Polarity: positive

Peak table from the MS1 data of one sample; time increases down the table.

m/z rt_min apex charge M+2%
325.043 0.59 3.6e3 - -
249.046 0.59 3.5e3 - -
265.023 0.59 2.2e4 - -
300.010 0.59 6.1e3 1 -
110.035 0.60 2.5e4 - -
357.036 0.60 2.3e4 1 -
193.003 0.60 2.2e4 - -
205.021 0.60 1.9e4 - -
409.001 0.60 1.6e4 1 -
374.026 0.60 1.6e4 1 -
295.063 0.60 1.4e4 - -
311.031 0.60 1.3e4 1 -
160.030 0.60 1.0e4 - -
156.020 0.60 8.6e3 2 -
239.006 0.60 6.6e3 - -
120.020 0.60 6.5e3 - -
108.513 0.60 4.4e3 - -
288.029 0.60 3.7e3 - -
272.967 0.60 1.8e4 - -
237.989 0.60 1.8e4 - -
236.973 0.60 9.3e3 - -
117.520 0.60 9.2e3 - -
239.009 0.60 6.7e3 - -
126.523 0.60 3.5e3 - -
499.028 0.61 5.9e3 - -
347.025 0.63 6.3e3 - -
404.016 0.63 5.5e3 - -
229.155 0.64 1.0e4 1 -
213.014 0.64 3.5e3 - -
128.951 0.64 1.5e4 - -
247.044 0.64 4.6e3 - -
290.019 0.65 7.1e3 - -
218.980 0.65 3.6e3 - -
150.076 0.66 3.8e3 - -
282.119 0.66 1.1e4 1 -
405.209 0.67 2.5e4 1 -
158.154 0.67 3.6e3 - -
250.093 0.67 7.8e3 - -
255.003 0.67 6.4e3 - -
445.053 0.67 3.8e3 - -
130.050 0.68 1.5e4 - -
223.032 0.68 1.3e4 2 -
290.135 0.68 8.9e3 - -
370.051 0.68 6.8e3 1 -
296.031 0.68 5.2e3 1 -
202.518 0.68 4.6e3 - -
278.020 0.68 4.1e3 - -
288.962 0.68 4.0e3 - -
269.529 0.68 7.1e3 - -
125.517 0.68 3.5e3 - -
273.038 0.69 5.9e3 - -
232.013 0.69 5.4e3 - -
320.946 0.69 3.6e3 - -
241.156 0.70 8.9e3 - -
273.041 0.70 6.0e3 - -
227.066 0.72 8.8e3 1 -
422.027 0.73 6.7e3 1 -
112.979 0.74 4.2e3 - -
142.977 0.75 6.5e3 - -
255.000 0.76 4.2e3 - -
203.034 0.76 1.3e4 - -
347.033 0.77 3.9e3 - -
169.046 0.77 3.8e3 - -
206.048 0.78 8.4e3 - -
118.123 0.78 6.1e3 - -
173.000 0.79 4.1e3 - -
108.537 0.79 4.0e3 - -
262.063 0.81 4.4e3 - -
181.025 0.81 7.1e3 - -
329.217 0.81 6.4e3 1 -
386.046 0.81 4.9e3 - -
310.000 0.81 4.1e3 - -
346.019 0.82 4.8e3 - -
135.030 0.82 3.7e3 - -
364.064 0.82 1.3e4 1 -
313.052 0.82 7.9e3 1 -
402.010 0.82 5.6e3 - -
380.996 0.82 3.7e3 - -
412.981 0.82 3.6e3 - -
113.034 0.83 1.7e4 - -
171.535 0.83 9.4e3 - -
347.039 0.83 5.0e3 - -
317.217 0.83 3.9e3 - -
269.160 0.84 1.2e4 1 -
162.529 0.84 5.1e3 - -
251.084 0.84 3.7e3 - -
283.024 0.85 1.3e4 - -
464.096 0.85 1.1e4 1 -
118.065 0.85 1.0e4 - -
204.063 0.86 1.8e4 1 -
485.053 0.86 4.6e3 - -
249.546 0.86 3.5e3 - -
401.102 0.86 2.3e4 - -
121.064 0.86 9.4e3 1 -
349.987 0.86 6.8e3 - -
317.998 0.87 1.1e4 - -
220.026 0.87 9.6e3 - -
134.117 0.87 7.3e3 - -
279.065 0.87 6.0e3 - -
499.070 0.87 3.6e3 - -
367.997 0.87 3.6e3 1 -
230.187 0.88 5.1e3 - -
324.075 0.89 3.8e3 - -
351.123 0.90 4.5e3 1 -
173.029 0.90 5.6e3 - -
189.007 0.91 2.0e4 - -
202.038 0.91 5.3e3 - -
86.097 0.92 2.5e4 1 -
272.960 0.92 6.6e3 - -
275.094 0.92 5.3e3 - -
322.076 0.92 4.8e3 - -
347.148 0.92 4.4e3 - -
344.057 0.92 4.3e3 - -
301.142 0.92 4.2e3 - -
319.152 0.92 3.8e3 - -
236.073 0.95 1.4e4 - -
409.198 0.95 4.2e3 2 -
387.216 0.95 3.5e3 - -
220.026 0.96 8.4e3 - -
255.945 0.96 6.7e3 - -
267.059 0.96 4.9e3 - -
233.115 0.96 1.2e4 - -
118.123 0.96 4.6e3 - -
130.017 0.96 4.0e3 - -
176.038 0.97 1.3e4 - -
232.026 0.99 5.4e3 - -
260.199 0.99 4.2e3 - -
360.178 0.99 1.0e4 1 -
268.020 0.99 5.3e3 - -
319.154 1.00 2.2e4 - -
470.185 1.00 2.1e4 1 -
200.076 1.00 8.7e3 - -
462.198 1.00 6.3e3 2 -
331.173 1.00 6.0e3 1 -
265.113 1.00 6.0e3 - -
385.127 1.00 6.0e3 - -
488.194 1.00 5.5e3 1 -
516.187 1.00 5.1e3 - -
416.259 1.00 4.9e3 1 25
403.106 1.00 4.5e3 1 -
623.262 1.00 4.2e3 - -
259.114 1.00 4.1e3 - -
385.664 1.00 3.8e3 - -
341.136 1.00 3.8e3 - -
399.112 1.00 1.4e4 1 -
275.090 1.00 1.4e4 - -
233.046 1.00 8.9e3 - -
364.138 1.00 8.4e3 - -
454.217 1.00 7.4e3 1 -
229.087 1.00 6.3e3 - -
317.115 1.00 6.0e3 - -
232.029 1.00 5.3e3 - -
323.125 1.00 4.3e3 - -
234.065 1.01 1.2e4 - -
300.006 1.01 9.1e3 - -
318.018 1.01 4.7e3 - -
286.030 1.01 4.1e3 - -
652.106 1.01 3.8e3 - -
198.941 1.02 1.5e4 - -
194.154 1.02 1.0e4 - -
91.055 1.02 7.4e3 - -
432.553 1.02 4.8e3 - -
216.951 1.02 3.9e3 - -
327.056 1.03 9.9e3 - -
359.042 1.03 6.1e3 1 -
651.106 1.03 1.4e4 - -
635.135 1.03 6.2e3 - -
337.041 1.04 5.7e3 2 -
355.075 1.04 3.6e3 - -
484.115 1.05 1.1e4 1 11
318.070 1.05 5.3e3 2 -
165.048 1.05 5.1e3 - -
264.144 1.07 5.1e3 - -
141.958 1.08 1.9e4 - -
169.045 1.08 4.3e3 - -
241.156 1.08 4.1e3 - -
154.990 1.10 8.2e3 - -
375.224 1.10 4.4e3 - -
189.007 1.10 3.6e3 - -
271.154 1.12 1.3e4 2 -
241.153 1.12 3.6e3 - -
141.958 1.14 1.9e4 - -
311.123 1.15 7.5e3 1 -
239.966 1.15 4.0e3 1 -
241.156 1.16 4.0e3 - -
276.143 1.17 6.7e3 1 -
485.195 1.18 4.8e3 1 -
255.942 1.18 9.8e3 - -
130.966 1.20 1.1e4 - -
255.000 1.20 4.2e3 - -
215.092 1.22 7.4e3 - -
239.966 1.22 4.2e3 - -
146.029 1.23 3.9e3 - -
218.151 1.23 8.1e3 1 -
136.062 1.25 8.4e3 - -
268.103 1.25 1.7e4 - -
159.968 1.25 1.5e4 - -
290.086 1.25 4.0e3 - -
110.008 1.27 1.8e4 - -
194.156 1.27 4.7e3 - -
